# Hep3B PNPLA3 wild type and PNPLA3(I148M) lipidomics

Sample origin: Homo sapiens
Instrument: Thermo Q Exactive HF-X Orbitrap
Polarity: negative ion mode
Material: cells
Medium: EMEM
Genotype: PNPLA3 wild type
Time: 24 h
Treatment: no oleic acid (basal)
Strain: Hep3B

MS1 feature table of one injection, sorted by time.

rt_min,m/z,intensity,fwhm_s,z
8.95,819.949,5.0e4,7,-
8.95,744.596,5.0e4,16,-
8.95,230.986,4.8e4,11,-
8.95,826.534,4.2e4,14,-
8.95,204.884,4.1e4,9,-
8.95,227.982,4.1e4,13,-
8.95,242.176,3.8e4,15,-
8.95,204.880,3.7e4,9,-
8.96,787.522,2.8e5,11,1
8.96,922.560,1.3e5,8,1
8.96,797.600,8.4e4,12,-
8.96,895.549,6.6e4,5,-
8.96,430.069,5.8e4,23,-
8.96,239.092,4.5e4,14,-
8.98,552.463,1.1e5,7,1
8.98,760.515,1.1e5,13,1
8.98,923.497,5.7e4,9,1
8.98,791.613,5.6e4,10,-
8.98,917.481,4.3e4,8,-
8.98,204.940,4.3e4,11,-
8.99,620.451,2.7e5,8,1
8.99,843.504,2.0e5,6,1
8.99,1257.730,1.0e5,7,1
8.99,481.462,5.2e4,12,-
9.02,956.562,2.5e5,6,1
9.02,781.523,3.9e4,6,-
9.04,1067.657,5.6e4,5,-
9.04,520.910,5.6e4,8,-
9.04,789.528,4.2e4,6,-
9.05,758.542,6.7e4,8,-
9.08,813.492,7.0e4,15,1
9.08,718.575,7.0e4,6,-
9.08,891.520,6.7e4,12,-
9.08,304.914,4.8e4,12,-
9.08,401.082,4.1e4,22,-
9.10,834.508,1.1e5,7,1
9.10,212.964,4.5e4,11,-
9.10,691.555,3.7e4,9,-
9.12,958.504,5.0e4,7,-
9.12,373.050,4.5e4,7,-
9.12,285.207,3.9e4,11,-
9.13,806.497,1.8e5,12,1
9.14,1056.418,6.0e4,8,-
9.14,730.467,5.6e4,15,-
9.14,994.446,5.3e4,11,-
9.14,356.144,4.9e4,19,-
9.14,483.442,3.9e4,13,-
9.14,820.566,3.8e4,7,-
9.16,701.584,3.2e5,39,-
9.16,858.473,1.8e5,11,-
9.16,214.425,1.3e5,10,-
9.16,890.517,1.3e5,13,-
9.16,852.456,9.8e4,12,-
9.16,767.488,9.2e4,5,-
9.16,227.092,4.9e4,30,-
9.17,792.538,9.0e4,17,-
9.17,920.443,6.9e4,9,-
9.17,215.129,5.7e4,13,-
9.19,1151.706,3.2e5,6,1
9.19,749.598,1.9e5,28,-
9.19,1399.995,6.7e4,8,1
9.19,791.613,5.4e4,14,-
9.19,718.468,5.4e4,5,-
9.19,728.190,4.6e4,5,-
9.19,712.468,4.5e4,5,-
9.20,926.460,1.1e5,10,-
9.20,950.515,4.8e4,7,-
9.20,836.477,4.5e4,7,-
9.22,702.587,1.4e5,51,-
9.22,1423.048,1.0e5,8,1
9.22,859.476,9.2e4,11,-
9.22,784.519,6.0e4,8,-
9.22,859.527,6.0e4,7,-
9.22,988.430,5.3e4,14,-
9.22,682.619,5.2e4,7,-
9.22,211.097,4.3e4,28,-
9.23,875.507,9.6e4,11,-
9.23,271.228,7.1e4,5,-
9.23,943.496,5.7e4,9,-
9.23,311.223,3.8e4,17,-
9.25,769.505,1.4e5,7,-
9.25,750.604,1.1e5,17,-
9.25,771.578,9.3e4,42,-
9.25,409.311,5.7e4,20,-
9.25,797.599,5.7e4,13,-
9.26,802.465,1.5e5,8,-
9.26,803.468,1.3e5,5,-
9.26,681.615,9.8e4,46,-
9.26,728.603,4.7e4,26,-
9.26,684.461,4.5e4,9,-
9.26,232.931,3.8e4,12,-
9.28,795.588,1.9e5,54,-
9.28,794.555,1.1e5,11,-
9.28,716.532,6.3e4,8,-
9.28,269.212,5.5e4,7,-
9.28,724.541,5.4e4,4,-
9.29,634.445,2.3e5,8,1
9.29,916.532,1.3e5,14,1
9.29,868.571,1.2e5,11,1
9.29,236.930,4.7e4,6,-
9.29,226.965,3.7e4,51,-
9.31,804.519,1.9e5,13,1
9.31,657.498,1.3e5,8,1
9.31,344.979,7.8e4,60,-
9.31,844.570,7.2e4,15,1
9.31,239.092,4.1e4,6,-
9.32,884.488,1.6e5,19,1
9.32,878.471,9.8e4,18,1
9.32,678.472,8.4e4,18,1
9.32,559.401,6.7e4,6,-
9.32,738.484,5.3e4,5,-
9.32,744.485,4.3e4,5,-
9.34,752.526,8.4e4,7,-
9.34,359.071,5.8e4,40,-
9.34,748.129,5.2e4,16,-
9.34,356.144,3.9e4,7,-
9.35,1054.653,2.4e5,7,1
9.35,590.419,9.5e4,7,-
9.35,1427.014,4.7e4,6,-
9.37,952.476,9.6e4,15,-
9.37,756.482,9.3e4,12,-
9.37,1452.026,8.0e4,18,1
9.37,946.458,7.7e4,14,-
9.37,748.883,5.3e4,10,-
9.37,775.618,5.2e4,13,-
9.37,765.504,4.9e4,5,-
9.38,748.593,1.1e5,16,-
9.38,748.577,6.5e4,4,-
9.38,748.615,5.5e4,23,-
9.38,203.060,3.7e4,10,-
9.40,831.504,1.7e5,7,1
9.40,1017.494,1.5e5,6,1
9.40,730.467,7.0e4,5,-
9.40,383.353,6.2e4,43,-
9.40,748.899,5.5e4,10,-
9.41,1287.741,2.3e5,8,1
9.41,694.503,6.3e4,9,-
9.43,828.480,3.1e5,8,-
9.43,924.576,1.7e5,11,-
9.43,214.422,1.6e5,19,-
9.43,897.470,5.0e4,7,-
9.43,329.233,4.4e4,8,-
9.43,210.883,3.9e4,12,-
9.44,244.985,1.2e5,170,-
9.44,1464.008,7.6e4,7,1
9.44,302.830,6.6e4,36,-
9.44,1585.033,6.4e4,6,1
9.44,813.548,6.0e4,15,-
9.44,737.580,4.8e4,5,-
9.46,212.979,3.4e5,126,-
9.46,797.534,2.3e5,14,-
9.46,207.088,7.6e4,55,-
9.46,718.575,6.3e4,7,-
9.46,1241.736,6.2e4,5,-
9.46,313.238,6.0e4,20,-
9.46,271.228,4.8e4,16,-
9.47,810.507,2.1e5,5,1
9.47,748.146,5.6e4,15,-
9.47,787.532,4.7e4,8,-
9.47,1612.049,3.8e4,6,-
9.49,866.516,2.6e5,10,1
9.49,975.522,1.7e5,8,1
9.49,754.504,1.6e5,7,1
9.49,742.548,1.3e5,9,-
9.49,369.337,8.3e4,12,-
9.49,934.503,7.2e4,8,-
9.49,630.449,6.7e4,6,-
9.49,236.105,6.7e4,32,-
9.49,783.586,6.5e4,14,-
9.49,918.545,6.2e4,15,-
9.49,739.513,5.8e4,8,-
9.49,1014.447,5.0e4,6,-
9.50,841.628,5.7e4,18,-
9.50,1502.044,4.6e4,6,-
9.50,780.850,3.7e4,5,-
9.52,752.526,5.2e4,8,-
9.53,1529.060,5.2e4,7,-
9.55,1478.040,5.9e4,9,-
9.56,680.466,2.5e5,8,1
9.56,911.507,6.0e4,10,-
9.58,781.522,4.9e4,7,-
9.58,1528.056,4.1e4,9,-
9.59,721.551,2.6e5,10,1
9.59,652.456,1.8e5,11,1
9.59,706.466,1.7e5,7,1
9.59,715.511,1.3e5,23,-
9.59,896.467,1.1e5,12,1
9.59,608.451,1.0e5,8,-
9.59,744.519,8.6e4,16,-
9.59,782.497,6.8e4,15,-
9.59,964.454,4.8e4,6,-
9.59,264.934,4.6e4,13,-
9.59,333.095,4.1e4,7,-
9.59,211.097,4.1e4,20,-
9.61,828.480,3.4e5,8,1
9.61,804.532,1.5e5,5,1
9.61,890.449,9.3e4,7,1
9.61,875.490,9.1e4,5,-
9.61,910.503,8.8e4,14,-
9.61,874.484,7.6e4,10,-
9.61,1479.044,5.7e4,8,-
9.61,1537.030,5.4e4,8,-
9.61,359.071,4.2e4,13,-
9.62,869.519,1.2e5,5,1
9.62,778.465,1.2e5,6,-
9.62,775.616,7.5e4,10,-
9.62,312.172,4.8e4,9,-
9.64,733.504,1.6e5,10,1
9.64,780.519,1.0e5,12,-
9.64,904.488,6.1e4,14,-
9.64,1510.009,4.4e4,6,-
9.65,960.519,7.2e4,8,-
9.65,212.999,4.2e4,7,-
9.67,795.520,3.0e5,7,-
9.67,892.532,2.4e5,13,1
9.67,765.528,1.0e5,7,-
9.67,754.465,1.0e5,9,-
9.67,901.506,1.0e5,8,-
9.68,778.542,5.5e4,12,-
9.70,313.078,5.9e4,4,-
9.71,952.235,2.1e5,6,-
9.71,953.234,2.1e5,4,1
9.71,951.234,2.0e5,6,-
9.71,871.536,1.0e5,13,-
9.71,223.028,9.6e4,7,-
9.71,686.443,6.3e4,6,-
9.74,573.416,1.4e5,10,-
9.74,854.496,1.3e5,12,1
9.74,540.389,1.2e5,5,-
9.76,793.503,2.5e5,6,1
9.76,1547.071,1.1e5,4,-
9.76,1038.659,9.0e4,7,-
9.76,1055.464,8.1e4,4,-
9.77,1716.041,2.7e5,4,1
9.77,987.476,1.9e5,4,-
9.77,858.425,1.9e5,4,-
9.77,1595.015,1.8e5,4,1
9.77,850.249,1.6e5,5,-
9.77,1587.048,1.4e5,6,1
9.77,864.883,1.3e5,5,-
9.77,1061.481,1.2e5,6,-
9.77,859.598,1.0e5,4,-
9.77,216.879,5.6e4,22,-
9.79,993.493,2.6e5,7,1
9.79,214.424,2.0e5,21,-
9.79,727.648,1.3e5,13,-
9.79,1339.734,1.2e5,12,1
9.79,214.379,1.0e5,4,-
9.80,673.528,3.7e5,11,1
9.80,1742.055,2.0e5,4,1
9.80,1225.743,2.0e5,8,1
9.80,743.595,1.2e5,12,-
9.80,302.831,9.5e4,14,-
9.82,804.480,3.3e5,9,1
9.82,875.933,1.6e5,8,-
9.82,1621.030,1.5e5,4,1
9.82,219.878,9.0e4,12,-
9.82,764.607,8.0e4,12,-
9.82,794.556,7.7e4,12,-
9.82,294.179,7.7e4,24,-
9.82,866.450,7.7e4,5,-
9.82,297.162,7.0e4,27,-
9.83,820.516,3.3e5,13,-
9.83,797.535,3.2e5,22,-
9.83,299.919,2.4e5,21,-
9.83,481.332,1.9e5,11,1
9.83,1614.064,1.4e5,8,1
9.83,846.529,1.2e5,12,-
9.83,732.445,8.6e4,8,-
9.83,220.883,8.4e4,8,-
9.84,1768.075,3.4e5,7,1
9.84,1019.508,3.0e5,9,-
9.84,727.599,1.3e5,13,1
9.84,883.071,1.1e5,6,-
9.84,212.910,9.9e4,12,-
9.84,841.628,8.6e4,14,-
9.84,220.889,8.0e4,8,-
9.84,806.536,7.2e4,11,-
9.84,221.135,6.1e4,7,-
9.86,900.576,2.7e5,19,1
9.86,763.604,2.5e5,14,-
9.86,859.585,2.5e5,13,1
9.86,214.135,1.4e5,154,-
9.86,397.368,1.3e5,74,-
9.86,744.597,1.2e5,14,-
9.86,743.634,9.6e4,12,-
9.86,474.286,7.6e4,15,-
9.86,210.884,7.5e4,19,-
9.86,715.612,7.2e4,19,-
9.86,645.499,6.2e4,6,-
9.88,819.519,3.7e5,8,-
9.88,1613.062,1.3e5,10,-
9.88,1790.053,9.8e4,7,1
9.88,895.533,9.5e4,9,-
9.88,236.105,9.4e4,20,-
9.89,1013.493,2.1e5,8,1
9.89,1020.514,2.0e5,8,-
9.89,884.026,1.8e5,7,1
9.89,1087.494,1.8e5,9,1
9.89,1081.479,1.7e5,8,-
9.89,796.591,1.2e5,14,-
9.89,967.495,1.0e5,8,-
9.89,1573.085,1.0e5,7,-
9.89,1639.078,6.9e4,6,1
9.89,1155.483,6.9e4,5,-
9.91,922.610,2.6e5,13,1
9.91,868.532,1.8e5,21,1
9.91,891.236,1.5e5,9,-
9.91,803.554,1.5e5,21,-
9.91,749.602,6.2e4,13,-
9.92,839.618,9.5e4,18,1
9.92,787.475,5.8e4,7,-
9.92,398.372,5.0e4,5,-
9.95,756.518,5.7e4,7,-
9.95,228.905,5.4e4,13,-
9.95,822.453,5.4e4,5,-
9.97,740.524,1.2e5,20,-
9.97,754.464,1.1e5,15,-
9.97,271.016,8.1e4,13,-
9.97,711.482,5.3e4,7,-
9.97,940.457,3.7e4,5,-
9.98,763.562,2.8e5,8,1
9.98,664.478,1.4e5,9,1
9.98,788.514,9.1e4,5,-
9.98,872.469,7.1e4,7,-
9.98,736.588,6.6e4,15,-
9.98,977.538,5.4e4,6,-
9.98,866.452,5.3e4,5,-
9.98,232.986,4.2e4,5,-
9.99,718.482,2.5e5,7,-
9.99,816.506,9.4e4,31,-
9.99,339.200,8.9e4,42,-
9.99,677.496,7.0e4,6,-
9.99,850.486,6.8e4,9,-
9.99,329.032,6.1e4,11,-
9.99,910.505,5.4e4,8,-
9.99,767.529,4.8e4,8,-
9.99,870.587,4.6e4,3,-
10.01,755.468,6.1e4,6,-
10.01,297.243,3.9e4,6,-
10.02,780.480,1.3e5,8,1
10.02,761.496,7.9e4,10,-
10.02,689.494,5.2e4,12,-
10.02,236.930,4.9e4,10,-
10.04,676.492,1.4e5,10,-
10.04,830.497,1.2e5,7,-
10.04,300.096,7.8e4,44,-
10.04,664.420,5.1e4,5,-
10.06,529.390,9.5e4,5,-
10.06,681.615,6.2e4,13,-
10.06,771.576,4.0e4,9,-
10.06,302.827,4.0e4,5,-
10.07,730.548,1.5e5,8,1
10.07,1110.692,8.2e4,9,-
10.07,848.468,4.6e4,7,-
10.07,228.994,4.4e4,5,-
10.08,814.517,1.0e5,12,-
10.08,1029.512,6.8e4,11,-
10.08,1006.514,6.1e4,9,-
10.10,759.564,1.7e5,10,1
10.10,1297.763,7.7e4,9,1
10.10,1555.074,6.0e4,10,-
10.10,1581.092,5.6e4,5,-
10.10,1528.049,5.4e4,4,-
10.12,1022.491,1.0e5,12,1
10.12,313.238,8.7e4,24,-
10.12,1090.478,7.8e4,10,-
10.12,1588.056,5.7e4,5,1
10.13,1604.090,3.1e5,8,1
10.13,845.519,2.9e5,5,1
10.13,960.519,2.7e5,12,1
10.13,954.503,1.9e5,12,1
10.13,824.974,1.3e5,13,2
10.13,206.136,9.0e4,14,-
10.13,1109.695,7.5e4,10,-
10.13,206.387,6.0e4,10,-
10.13,271.228,4.5e4,30,-
10.14,817.691,1.3e5,10,-
10.14,1028.508,1.2e5,13,-
10.14,1848.212,1.1e5,6,1
10.14,824.095,1.1e5,9,-
10.14,206.142,9.3e4,12,-
10.14,1580.090,6.7e4,11,-
10.14,1063.691,5.5e4,10,-
10.14,206.392,4.4e4,10,-
10.16,824.637,2.3e5,10,1
10.16,927.595,5.9e4,9,-
10.16,744.498,4.7e4,4,-
10.17,1136.655,2.2e5,8,1
10.17,1630.105,1.3e5,8,1
10.17,1554.069,8.5e4,8,-
10.17,344.979,5.8e4,22,-
10.17,876.505,4.9e4,9,-
10.19,1022.661,3.4e5,8,1
10.19,938.526,8.1e4,13,-
10.19,660.461,7.9e4,9,-
10.19,703.512,7.8e4,14,-
10.19,825.100,6.4e4,11,-
10.19,1204.645,5.9e4,4,-
10.19,527.467,5.9e4,11,-
